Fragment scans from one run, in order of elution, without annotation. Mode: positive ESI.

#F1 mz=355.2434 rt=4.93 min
strong (>30%): 241.156 285.144 195.105
medium (5-30%): 277.205 323.234 337.261 241.757 165.086 309.326 285.785
weak (<5%): 209.118

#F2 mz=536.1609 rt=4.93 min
strong (>30%): 299.061 281.051 149.045 415.036
medium (5-30%): 344.976 167.055 359.028 221.084 223.063 341.017 239.094
weak (<5%): 326.965

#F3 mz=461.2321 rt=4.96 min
strong (>30%): 387.232 255.123 269.142 329.174 195.101 313.220
medium (5-30%): 253.146 181.051 237.136 327.202 197.071 209.110 429.264 443.337

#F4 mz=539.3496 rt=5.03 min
strong (>30%): 463.269 522.242 215.182 445.279 481.399 521.615 506.105
medium (5-30%): 181.067 123.024 409.312 427.239 411.289 507.392 157.044

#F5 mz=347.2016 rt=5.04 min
strong (>30%): 329.225 330.290 315.289
medium (5-30%): 311.311 289.185 273.164 287.220 319.391 301.344 275.105 305.281 271.133 284.235 312.183

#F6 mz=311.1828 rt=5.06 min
strong (>30%): 293.210
medium (5-30%): 253.080 255.138 237.152 279.272 251.246 275.224 140.170 294.200 265.185 241.176 123.082 235.260
weak (<5%): 153.052

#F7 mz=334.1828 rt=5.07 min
strong (>30%): 317.208 316.243 299.282
medium (5-30%): 157.098 169.156 99.042 101.116 141.081 97.122 302.189 167.115 199.159 115.149 171.167

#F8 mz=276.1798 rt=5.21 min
strong (>30%): 259.163
medium (5-30%): 258.191 241.134 131.043

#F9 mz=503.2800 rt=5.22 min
strong (>30%): 503.281 311.182 253.141 195.099 429.245
medium (5-30%): 371.204 239.125 181.083 369.224 297.167 197.114 255.120 137.057 313.162

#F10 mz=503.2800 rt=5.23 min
strong (>30%): 429.268 311.191 253.113 195.065 369.219 371.205
medium (5-30%): 443.291 239.128 181.080 297.162 365.254 471.264 485.410 383.285

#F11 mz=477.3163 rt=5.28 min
strong (>30%): 459.396 403.276 445.303 460.334 383.320 271.220 401.383 295.225 269.185 329.206 285.217 345.206 255.198
medium (5-30%): 419.305

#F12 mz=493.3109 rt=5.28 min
strong (>30%): 195.099 475.268 255.121 123.041 97.065 181.082 197.078 123.080 137.057 271.101 139.073 169.084 141.091 269.134

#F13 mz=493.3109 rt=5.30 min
strong (>30%): 435.298 493.316 475.354 461.242 417.278
medium (5-30%): 476.375 433.222 399.308 419.358 285.134 271.197 361.235 462.151 457.419

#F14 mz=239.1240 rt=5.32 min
strong (>30%): 163.070
medium (5-30%): 209.148 221.190
weak (<5%): 203.168

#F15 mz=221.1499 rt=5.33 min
strong (>30%): 203.112 161.108
medium (5-30%): 179.117 151.039 163.089 175.100 193.175 171.164 123.112 203.947
weak (<5%): 147.096 149.178

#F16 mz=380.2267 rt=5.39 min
strong (>30%): 362.221 363.147
medium (5-30%): 345.132 348.249 122.964 119.105 335.244 320.247 322.237 344.379 292.206 113.036 318.256
weak (<5%): 334.239

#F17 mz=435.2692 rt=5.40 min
strong (>30%): 98.984 143.118 221.151 233.150 210.950
medium (5-30%): 293.183 151.072 195.098 209.151 281.184 139.073 155.117 208.953 183.098

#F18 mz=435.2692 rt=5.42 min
strong (>30%): 417.264 403.246 435.270 322.879 281.230 377.299 265.238
medium (5-30%): 293.264 418.312 375.324 324.902 253.078 365.302 143.136

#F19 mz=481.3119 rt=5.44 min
strong (>30%): 405.269 423.342
medium (5-30%): 463.340 387.234 449.372 215.075 157.050 421.326 123.065 181.171 464.274
weak (<5%): 369.400

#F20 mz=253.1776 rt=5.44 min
strong (>30%): 151.073 183.099
medium (5-30%): 253.177 113.060 235.132 221.151
weak (<5%): 195.101 235.168 123.080

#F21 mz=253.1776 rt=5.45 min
strong (>30%): 235.131 183.096
medium (5-30%): 221.151 195.124 217.141 151.058 207.164 193.134
weak (<5%): 123.119

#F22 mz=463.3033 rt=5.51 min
strong (>30%): 446.232 445.327 405.285 431.287
medium (5-30%): 387.211 369.197 403.245 433.343 389.255 454.555 444.534 428.408 292.319 197.058

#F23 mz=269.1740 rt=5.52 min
strong (>30%): 165.164 209.153 123.117 109.101 251.164 163.148 153.091 233.153 205.158 95.086 181.086
medium (5-30%): 139.075 137.096 151.148

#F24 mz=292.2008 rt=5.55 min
strong (>30%): 221.160 274.162 209.103 222.105 275.143
medium (5-30%): 260.145 246.271 273.321 264.131
weak (<5%): 257.180

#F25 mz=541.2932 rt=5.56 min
strong (>30%): 509.337
medium (5-30%): 315.168 271.211 239.112
weak (<5%): 477.313 523.375 195.106

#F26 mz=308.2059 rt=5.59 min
strong (>30%): 290.224 291.164 308.211
medium (5-30%): 276.195 250.118 248.201 179.195 220.082 180.151 278.238 207.162 155.136 164.094 252.168

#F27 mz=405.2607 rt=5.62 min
strong (>30%): 387.282 405.260 388.342 360.185 292.199 373.108
medium (5-30%): 347.262 359.208 345.271 361.299 329.278 369.309 370.307 386.391

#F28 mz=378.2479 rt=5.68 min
strong (>30%): 361.176 360.244
medium (5-30%): 346.065 157.001 99.069 343.247 113.047 320.294 123.114 248.019 141.110 303.194 111.048 269.223

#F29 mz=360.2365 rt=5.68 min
strong (>30%): 91.054 92.058
medium (5-30%): 360.239 270.206 105.033 113.060
weak (<5%): 106.037 271.210 216.122

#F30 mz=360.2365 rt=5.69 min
strong (>30%): 343.299 342.218 252.133 325.252 268.136 251.149 250.105
medium (5-30%): 267.126 126.996 225.137 270.251 315.269 249.134 145.125

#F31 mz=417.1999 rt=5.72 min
strong (>30%): 399.288 400.294 329.260 385.250
medium (5-30%): 315.269 359.276 357.291 381.355 382.308 347.325 343.275 255.127 371.285 408.901

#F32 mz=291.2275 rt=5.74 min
strong (>30%): 221.131
medium (5-30%): 273.122 274.205 259.108 255.152 233.134

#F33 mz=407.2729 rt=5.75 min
strong (>30%): 389.249 305.154 304.260 347.267
medium (5-30%): 349.306 390.255 375.226 88.092 334.271 388.303 372.353 371.232 361.412 320.302

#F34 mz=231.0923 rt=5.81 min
strong (>30%): 213.104 203.080 189.097
medium (5-30%): 175.091 185.201 173.049 214.184 149.079 171.189 187.157 212.222 124.160 195.239 159.202

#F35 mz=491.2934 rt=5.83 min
strong (>30%): 309.203 265.176 151.072
medium (5-30%): 227.124 233.150 277.176 195.098 229.143 130.159 197.114 395.217
weak (<5%): 221.150 255.119

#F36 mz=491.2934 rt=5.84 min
strong (>30%): 459.360 309.216 473.496 482.844
medium (5-30%): 265.227 433.351 403.228 431.385 427.417 455.325 415.301 474.323 229.191 458.473

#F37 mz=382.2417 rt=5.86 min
strong (>30%): 364.259 365.210 347.340
medium (5-30%): 350.343 346.335 231.220 324.263 294.321 336.346 322.296 337.368 308.350 323.275 366.305

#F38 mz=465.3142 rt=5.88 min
strong (>30%): 447.262 465.316 448.251 407.281 433.267
medium (5-30%): 405.318 335.239 456.776 371.273 389.313 429.462 419.344 409.234 336.309

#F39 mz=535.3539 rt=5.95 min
strong (>30%): 503.291 526.925 309.152 517.348 459.341
medium (5-30%): 229.113 477.382 211.122 441.338 461.327 251.128 213.062 518.342 387.329

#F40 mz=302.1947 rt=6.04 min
strong (>30%): 285.156
medium (5-30%): 284.200 275.225 246.102 267.176 157.103 270.183 244.197 227.233 167.112
weak (<5%): 256.175

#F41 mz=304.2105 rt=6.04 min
strong (>30%): 148.025 113.060 132.102 211.132 204.078 286.177 121.101
medium (5-30%): 99.081 220.143 221.128 127.076 97.065 123.081 149.060

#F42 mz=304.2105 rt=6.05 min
strong (>30%): 286.235 287.173 211.159
medium (5-30%): 269.144 251.127 169.195 276.193 268.237 258.323 244.212 246.275 272.217 148.072 113.097

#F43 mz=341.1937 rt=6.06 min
strong (>30%): 325.285 324.263
medium (5-30%): 307.240 282.289 297.293 310.240 279.250 265.311 306.338 250.282 284.283 242.294 220.176 236.215

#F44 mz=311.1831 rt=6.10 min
strong (>30%): 293.205
medium (5-30%): 255.138 279.179 253.249 275.249 265.297 251.230 237.174 223.243 123.075 294.199 292.297
weak (<5%): 137.127 109.129

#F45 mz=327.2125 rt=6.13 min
strong (>30%): 295.181 309.194
medium (5-30%): 251.027 267.121 253.127 239.164 281.219 291.260 195.181 269.091 123.076 197.204
weak (<5%): 310.255 177.150

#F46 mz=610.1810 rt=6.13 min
strong (>30%): 355.069 285.009 221.084
medium (5-30%): 299.061 149.045 239.094 281.051 400.984 418.995 415.035 167.055 344.975 266.998 263.162

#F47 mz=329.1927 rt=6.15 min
strong (>30%): 329.191 98.984 123.041
medium (5-30%): 269.136 213.109 229.126 139.073 255.103 255.111 183.062 255.159 241.142 197.078 228.123

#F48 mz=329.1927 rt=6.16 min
strong (>30%): 311.239 297.193
medium (5-30%): 269.131 255.191 253.072 241.153 213.107 312.257 123.110 271.202 250.981 293.212 283.317 314.306

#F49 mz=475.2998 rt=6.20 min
strong (>30%): 457.307 443.247 458.275 417.206 387.277
medium (5-30%): 415.227 466.815 399.285 401.214 440.277 345.159 403.315 456.368 439.254

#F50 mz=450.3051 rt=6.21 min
strong (>30%): 392.257 432.412 433.253
medium (5-30%): 441.215 394.165 418.226 415.286 441.858 387.336 391.307 393.257 434.346 157.099 414.350

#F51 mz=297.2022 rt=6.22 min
strong (>30%): 196.117 279.248 265.172
medium (5-30%): 253.234 102.135 261.329
weak (<5%): 251.284 237.229

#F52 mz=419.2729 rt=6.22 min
strong (>30%): 374.242
medium (5-30%): 100.112 401.278 123.080 106.890 149.023 307.213 91.012 338.716 149.978
weak (<5%): 404.469 209.117 363.417 100.022

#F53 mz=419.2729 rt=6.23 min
strong (>30%): 374.272 401.408 402.349
medium (5-30%): 317.316 359.329 387.259 391.263 384.352 383.456 361.297 293.282 275.223 373.391 363.434

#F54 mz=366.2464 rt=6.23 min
strong (>30%): 321.199
medium (5-30%): 101.060 320.196 348.217
weak (<5%): 123.080

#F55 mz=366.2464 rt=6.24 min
strong (>30%): 321.245 348.276 349.246
medium (5-30%): 320.366 334.209
weak (<5%): 99.050

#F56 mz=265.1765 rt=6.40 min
strong (>30%): 233.188 247.186 195.095
medium (5-30%): 219.272 229.211 205.085 129.071 237.205 119.090 223.172 248.169
weak (<5%): 137.121

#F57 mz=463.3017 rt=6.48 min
strong (>30%): 445.409 446.202 405.274 369.323 387.283 463.307
medium (5-30%): 157.121 431.322 403.248 305.130 353.178 417.267 389.384 181.160

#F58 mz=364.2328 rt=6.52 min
strong (>30%): 346.248
medium (5-30%): 140.143 280.165 292.202 101.060

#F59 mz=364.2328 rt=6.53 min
strong (>30%): 346.290
medium (5-30%): 88.095 347.227 280.206 292.280
weak (<5%): 332.231 304.245 329.308

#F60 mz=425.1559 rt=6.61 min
strong (>30%): 408.331
medium (5-30%): 407.325 354.297 390.299 365.271 285.172 367.375 379.402 351.330 233.225 293.205
weak (<5%): 406.354 309.323 277.232

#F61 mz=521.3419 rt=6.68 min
strong (>30%): 463.264 445.225 215.077 489.372 503.356 339.226
medium (5-30%): 181.120 504.410 409.334 123.052 295.288 427.438 156.980 461.348

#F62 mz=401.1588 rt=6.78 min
strong (>30%): 265.169 383.235
medium (5-30%): 119.061

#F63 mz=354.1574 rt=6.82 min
strong (>30%): 336.293
medium (5-30%): 337.249 293.240 322.249 296.345 318.290 335.353 280.258 222.224 294.199 241.261 164.145 256.188 309.297

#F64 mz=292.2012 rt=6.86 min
strong (>30%): 274.219 209.163
medium (5-30%): 275.138 273.289 234.266 218.251 260.201 164.151 246.259 208.168 233.214 170.214 264.211 236.214

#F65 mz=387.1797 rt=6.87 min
strong (>30%): 105.067 281.118
medium (5-30%): 263.073 126.972 369.243 265.104 145.042 119.008 233.087 245.070
weak (<5%): 97.058

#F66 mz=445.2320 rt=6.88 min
strong (>30%): 295.190 195.137 359.028 296.194 255.120 245.151 239.124 329.192 181.083 341.017 329.157 123.041 197.114 149.045

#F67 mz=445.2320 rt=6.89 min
strong (>30%): 429.075
medium (5-30%): 295.166 427.328 413.269 329.274 296.176 255.217 415.228 385.348 195.166 387.311 371.356 239.119 426.391

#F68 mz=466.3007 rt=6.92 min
strong (>30%): 449.236 448.439
medium (5-30%): 408.404 392.335 419.376 393.374 410.249 447.687 434.395 390.363 292.234 406.441 420.375 421.348

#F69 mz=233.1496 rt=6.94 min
strong (>30%): 215.153
medium (5-30%): 205.145 187.219 191.203 189.236 175.207 177.002 149.103 170.202 111.150 163.160 135.116
weak (<5%): 159.204 216.107

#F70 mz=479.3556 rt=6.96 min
strong (>30%): 392.250 462.337 461.318 421.270
medium (5-30%): 447.288 292.244 403.231 419.291 444.347 470.824 388.348 460.470 391.319 443.270

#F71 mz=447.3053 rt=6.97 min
strong (>30%): 431.142 389.261 429.288 289.096 376.259
medium (5-30%): 415.332 402.247 387.254 430.340 388.243 333.181 309.359 171.188 181.041

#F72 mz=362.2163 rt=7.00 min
strong (>30%): 344.268 345.220
medium (5-30%): 99.082 169.193 123.129 113.129 232.229 157.125 330.197
weak (<5%): 302.231 279.120 261.193 97.012 327.202

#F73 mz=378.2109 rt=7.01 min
strong (>30%): 360.278 361.189 102.083 239.174 304.255
medium (5-30%): 266.187 292.171 346.269 294.241 343.312 115.055 318.228 211.153 209.186

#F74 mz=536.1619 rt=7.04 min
strong (>30%): 299.061 281.051 415.036 149.045
medium (5-30%): 359.028 167.055 503.106 344.976 223.063 221.084 341.017 239.094

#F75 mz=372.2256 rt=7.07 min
strong (>30%): 288.191 354.207 355.236
medium (5-30%): 289.122 327.213 356.173
weak (<5%): 337.246 312.286

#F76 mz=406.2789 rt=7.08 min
strong (>30%): 304.165 322.176
medium (5-30%): 209.117 206.117 221.117 220.108 130.159 388.220 361.230

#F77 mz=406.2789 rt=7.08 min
strong (>30%): 304.163 389.199
medium (5-30%): 388.270 361.173 322.291
weak (<5%): 348.240 370.350

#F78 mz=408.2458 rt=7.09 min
strong (>30%): 292.209
medium (5-30%): 332.235 360.256 308.216 390.277 361.226

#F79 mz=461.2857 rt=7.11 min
strong (>30%): 443.333 444.400 429.300 401.252 403.309 387.381
medium (5-30%): 388.269 425.276 329.327 452.899 414.439 442.440 402.289 345.160

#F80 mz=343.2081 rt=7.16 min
strong (>30%): 243.087 325.234
medium (5-30%): 326.239 311.145 273.159 221.148 283.229 299.204 297.180 255.179 285.225 225.161 307.200 281.199

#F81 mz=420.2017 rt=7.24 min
strong (>30%): 292.202 374.243
medium (5-30%): 388.259 318.219 318.178 101.060 402.231 389.262 375.246 97.065 346.249 99.044 336.193 138.091

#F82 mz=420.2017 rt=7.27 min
strong (>30%): 403.211 402.303
medium (5-30%): 388.253 292.180 318.278 375.286 385.245 374.369 283.130 336.226 362.317 384.452 344.329 360.408

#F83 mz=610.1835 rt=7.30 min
strong (>30%): 355.069
medium (5-30%): 285.009 221.084 299.061 239.094 149.045 281.051 400.984 415.036 418.995
weak (<5%): 344.976 167.055

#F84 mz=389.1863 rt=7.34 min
strong (>30%): 333.188 105.046 283.084 106.040 371.265 282.085 265.098
medium (5-30%): 127.056 267.105 372.250 107.096 264.132 263.171 281.079

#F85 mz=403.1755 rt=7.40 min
strong (>30%): 385.220 386.205 283.106
medium (5-30%): 329.221 371.208 384.271 271.135 267.085 343.211 345.240 265.172 347.172 367.292 357.253

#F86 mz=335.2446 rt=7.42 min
strong (>30%): 317.262 251.164
medium (5-30%): 277.250 293.278 233.223 303.229 299.272 250.165 289.281 275.295 318.321 265.288 123.125 252.069

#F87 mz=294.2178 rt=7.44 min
strong (>30%): 276.211 164.016 182.058 238.203
medium (5-30%): 277.199 258.236 220.137 206.264 234.185 193.119 221.269 192.142 262.263 266.251

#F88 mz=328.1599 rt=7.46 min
strong (>30%): 311.217 310.256 245.171
medium (5-30%): 256.130 293.314 296.189 254.244 179.170 268.322 292.242 265.143 270.307 251.017 284.280

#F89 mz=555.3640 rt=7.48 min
strong (>30%): 423.347 298.194
medium (5-30%): 341.249 537.277 216.088

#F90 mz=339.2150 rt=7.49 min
strong (>30%): 263.161
medium (5-30%): 163.073 339.213 245.151 309.203
weak (<5%): 233.151

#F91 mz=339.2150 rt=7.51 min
strong (>30%): 263.224
medium (5-30%): 321.225 309.257 307.201
weak (<5%): 303.203

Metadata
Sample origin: Homo sapiens
Instrument: LTQ Orbitrap Velos
Preparation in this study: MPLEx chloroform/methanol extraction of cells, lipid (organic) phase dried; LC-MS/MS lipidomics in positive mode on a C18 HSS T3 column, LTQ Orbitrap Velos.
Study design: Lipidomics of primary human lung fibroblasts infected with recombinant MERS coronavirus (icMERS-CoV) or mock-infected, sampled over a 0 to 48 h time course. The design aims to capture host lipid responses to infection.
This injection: material: primary lung fibroblasts; time: 24 h; treatment: mock infection (control); method: lipidomics LC-MS/MS, HSST3 column, positive mode
Study: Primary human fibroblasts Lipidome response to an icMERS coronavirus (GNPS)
